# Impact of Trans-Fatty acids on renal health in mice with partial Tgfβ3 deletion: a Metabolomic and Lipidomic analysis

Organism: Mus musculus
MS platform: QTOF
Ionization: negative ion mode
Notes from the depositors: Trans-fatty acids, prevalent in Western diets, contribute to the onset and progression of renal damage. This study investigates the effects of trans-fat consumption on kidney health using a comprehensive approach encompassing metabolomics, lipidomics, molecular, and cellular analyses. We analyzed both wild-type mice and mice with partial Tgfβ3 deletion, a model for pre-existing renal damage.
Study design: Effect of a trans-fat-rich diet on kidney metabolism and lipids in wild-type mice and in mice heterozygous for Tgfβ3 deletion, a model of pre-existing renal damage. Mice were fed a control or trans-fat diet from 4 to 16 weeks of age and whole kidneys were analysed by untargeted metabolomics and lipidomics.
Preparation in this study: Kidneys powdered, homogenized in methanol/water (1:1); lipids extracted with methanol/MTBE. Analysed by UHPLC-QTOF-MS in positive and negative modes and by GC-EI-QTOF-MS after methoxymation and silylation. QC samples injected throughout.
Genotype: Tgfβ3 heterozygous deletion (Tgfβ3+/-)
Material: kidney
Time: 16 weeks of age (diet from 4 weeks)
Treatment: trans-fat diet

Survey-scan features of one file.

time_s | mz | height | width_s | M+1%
2011 | 126.881 | 1.3e4 | 14 | -
2011 | 307.856 | 5.1e3 | 7 | -
2011 | 170.871 | 3.8e3 | 13 | -
2011 | 173.871 | 3.5e3 | 7 | -
2011 | 120.938 | 3.4e3 | 10 | -
2011 | 176.954 | 3.1e3 | 8 | -
2011 | 199.900 | 3.1e3 | 14 | -
2012 | 880.944 | 9.4e3 | 21 | 20
2012 | 938.933 | 4.0e3 | 16 | 25
2013 | 228.991 | 7.0e3 | 7 | -
2013 | 328.983 | 6.9e3 | 7 | -
2013 | 378.981 | 4.6e3 | 6 | -
2013 | 840.955 | 3.9e3 | 7 | -
2013 | 672.955 | 3.4e3 | 7 | -
2013 | 622.957 | 3.4e3 | 7 | -
2013 | 872.942 | 3.3e3 | 11 | -
2013 | 772.948 | 3.3e3 | 9 | -
2013 | 572.962 | 3.3e3 | 8 | -
2013 | 722.952 | 3.1e3 | 7 | -
2013 | 690.965 | 3.1e3 | 6 | -
2014 | 280.984 | 1.9e5 | 7 | 5
2014 | 330.980 | 1.7e5 | 7 | 6
2014 | 230.986 | 1.5e5 | 8 | 5
2014 | 130.993 | 9.3e4 | 9 | 3
2014 | 180.989 | 7.8e4 | 12 | 4
2014 | 278.987 | 8.0e3 | 6 | -
2014 | 172.991 | 6.6e3 | 6 | -
2014 | 194.989 | 5.7e3 | 12 | -
2014 | 233.861 | 5.4e3 | 9 | -
2014 | 238.858 | 4.7e3 | 7 | -
2014 | 244.985 | 4.7e3 | 11 | -
2014 | 394.976 | 4.1e3 | 11 | -
2014 | 790.958 | 4.1e3 | 7 | -
2014 | 890.950 | 3.9e3 | 8 | -
2014 | 940.948 | 3.8e3 | 9 | -
2014 | 428.977 | 3.8e3 | 7 | -
2014 | 407.825 | 3.7e3 | 4 | -
2014 | 457.821 | 3.6e3 | 4 | -
2014 | 740.961 | 3.4e3 | 7 | -
2014 | 822.945 | 3.2e3 | 10 | -
2014 | 990.944 | 3.2e3 | 9 | -
2015 | 380.977 | 1.6e5 | 7 | 8
2015 | 430.974 | 1.4e5 | 8 | 8
2015 | 480.971 | 1.1e5 | 9 | 10
2015 | 125.873 | 1.0e5 | 11 | -
2015 | 160.842 | 9.3e4 | 5 | 3
2015 | 530.968 | 8.5e4 | 14 | 10
2015 | 127.870 | 6.9e4 | 11 | -
2015 | 197.808 | 4.7e4 | 4 | -
2015 | 195.811 | 3.7e4 | 4 | -
2015 | 594.963 | 2.9e4 | 18 | 11
2015 | 164.836 | 2.8e4 | 5 | -
2015 | 199.805 | 2.1e4 | 4 | -
2015 | 544.966 | 2.0e4 | 14 | 11
2015 | 265.148 | 2.0e4 | 17 | 15
2015 | 156.996 | 1.9e4 | 9 | -
2015 | 289.906 | 1.4e4 | 5 | 17
2015 | 494.969 | 1.3e4 | 8 | 10
2015 | 129.868 | 1.1e4 | 11 | -
2015 | 110.977 | 9.6e3 | 8 | -
2015 | 141.868 | 9.0e3 | 7 | -
2015 | 179.841 | 7.3e3 | 4 | -
2015 | 181.838 | 7.1e3 | 4 | -
2015 | 123.878 | 6.7e3 | 11 | -
2015 | 144.871 | 6.6e3 | 7 | -
2015 | 200.863 | 6.2e3 | 5 | -
2015 | 444.973 | 6.1e3 | 8 | -
2015 | 143.865 | 6.1e3 | 8 | -
2015 | 297.153 | 6.0e3 | 17 | -
2015 | 273.827 | 5.8e3 | 4 | -
2015 | 275.824 | 5.8e3 | 4 | -
2015 | 158.847 | 5.1e3 | 5 | -
2015 | 201.802 | 4.8e3 | 4 | -
2015 | 202.860 | 4.7e3 | 5 | -
2015 | 216.894 | 4.7e3 | 6 | -
2015 | 355.831 | 4.6e3 | 4 | -
2015 | 353.202 | 4.5e3 | 15 | 23
2015 | 405.827 | 4.1e3 | 4 | -
2015 | 357.827 | 4.0e3 | 4 | -
2015 | 600.969 | 4.0e3 | 23 | -
2015 | 650.966 | 3.9e3 | 21 | -
2015 | 455.823 | 3.6e3 | 5 | -
2015 | 550.973 | 3.6e3 | 16 | -
2015 | 94.981 | 3.4e3 | 12 | -
2015 | 235.858 | 3.4e3 | 10 | -
2015 | 207.836 | 3.3e3 | 9 | -
2015 | 146.869 | 3.2e3 | 7 | -
2015 | 240.856 | 3.2e3 | 6 | -
2015 | 166.834 | 3.1e3 | 5 | -
2016 | 580.964 | 6.0e4 | 17 | 12
2016 | 630.961 | 4.4e4 | 19 | 13
2016 | 325.185 | 4.2e4 | 10 | 20
2016 | 694.956 | 3.7e4 | 23 | 14
2016 | 644.960 | 3.3e4 | 22 | 14
2016 | 311.169 | 2.0e4 | 14 | 19
2016 | 363.925 | 1.0e4 | 7 | 18
2016 | 168.989 | 7.6e3 | 21 | -
2016 | 309.174 | 7.6e3 | 16 | 18
2016 | 181.926 | 7.4e3 | 18 | -
2016 | 215.887 | 6.9e3 | 5 | -
2016 | 180.917 | 5.8e3 | 19 | -
2016 | 217.884 | 5.3e3 | 6 | -
2016 | 218.986 | 3.3e3 | 26 | -
2016 | 122.895 | 3.2e3 | 10 | -
2017 | 744.953 | 3.5e4 | 58 | 15
2017 | 680.957 | 3.4e4 | 20 | 14
2017 | 730.954 | 2.4e4 | 63 | 15
2017 | 339.200 | 8.6e3 | 14 | 25
2017 | 293.179 | 8.3e3 | 10 | 17
2017 | 838.939 | 6.6e3 | 20 | 19
2017 | 888.936 | 5.5e3 | 16 | -
2017 | 225.916 | 4.5e3 | 17 | -
2018 | 373.954 | 1.6e4 | 14 | 24
2018 | 254.937 | 7.9e3 | 16 | 30
2018 | 299.935 | 7.0e3 | 14 | 19
2019 | 91.912 | 1.2e4 | 22 | -
2019 | 134.865 | 5.5e3 | 10 | -
2019 | 93.910 | 4.8e3 | 25 | -
2019 | 426.968 | 3.2e3 | 15 | -
2022 | 158.979 | 4.4e3 | 18 | -
2022 | 166.994 | 3.7e3 | 64 | -
2025 | 588.956 | 1.7e4 | 14 | 13
2025 | 638.953 | 1.6e4 | 15 | 13
2025 | 538.959 | 1.4e4 | 15 | 14
2026 | 688.950 | 1.5e4 | 16 | 16
2026 | 488.963 | 1.2e4 | 15 | 12
2026 | 438.966 | 9.1e3 | 15 | 16
2026 | 149.004 | 6.9e3 | 44 | -
2027 | 162.983 | 1.7e4 | 57 | -
2027 | 738.946 | 1.2e4 | 21 | 15
2027 | 118.993 | 7.6e3 | 64 | -
2028 | 180.973 | 3.3e4 | 125 | 5
2028 | 206.973 | 2.1e4 | 61 | -
2028 | 252.997 | 1.2e4 | 93 | 12
2028 | 192.993 | 8.9e3 | 55 | -
2028 | 388.969 | 5.3e3 | 18 | 15
2029 | 134.988 | 1.1e4 | 80 | -
2029 | 788.943 | 7.9e3 | 34 | -
2029 | 108.989 | 4.5e3 | 171 | -
2030 | 178.978 | 1.0e4 | 92 | 7
2030 | 352.858 | 5.9e3 | 96 | -
2030 | 338.875 | 3.3e3 | 77 | 17
2031 | 136.984 | 3.3e4 | 123 | -
2031 | 206.989 | 1.1e4 | 83 | -
2031 | 152.979 | 4.8e3 | 139 | -
2032 | 235.944 | 8.9e3 | 157 | -
2032 | 147.965 | 6.0e3 | 123 | -
2032 | 218.869 | 3.4e3 | 67 | 22
2033 | 226.998 | 1.5e4 | 166 | -
2033 | 155.989 | 6.5e3 | 28 | -
2033 | 90.998 | 3.8e3 | 56 | -
2035 | 146.955 | 3.5e3 | 18 | -
2038 | 236.953 | 7.1e3 | 28 | -
2038 | 191.954 | 4.3e3 | 113 | -
2053 | 154.991 | 3.4e3 | 39 | -
2071 | 888.936 | 4.0e3 | 45 | 22
2075 | 248.081 | 4.0e3 | 67 | -
2389 | 213.056 | 6.4e3 | 9 | -
2393 | 121.029 | 4.8e3 | 9 | -
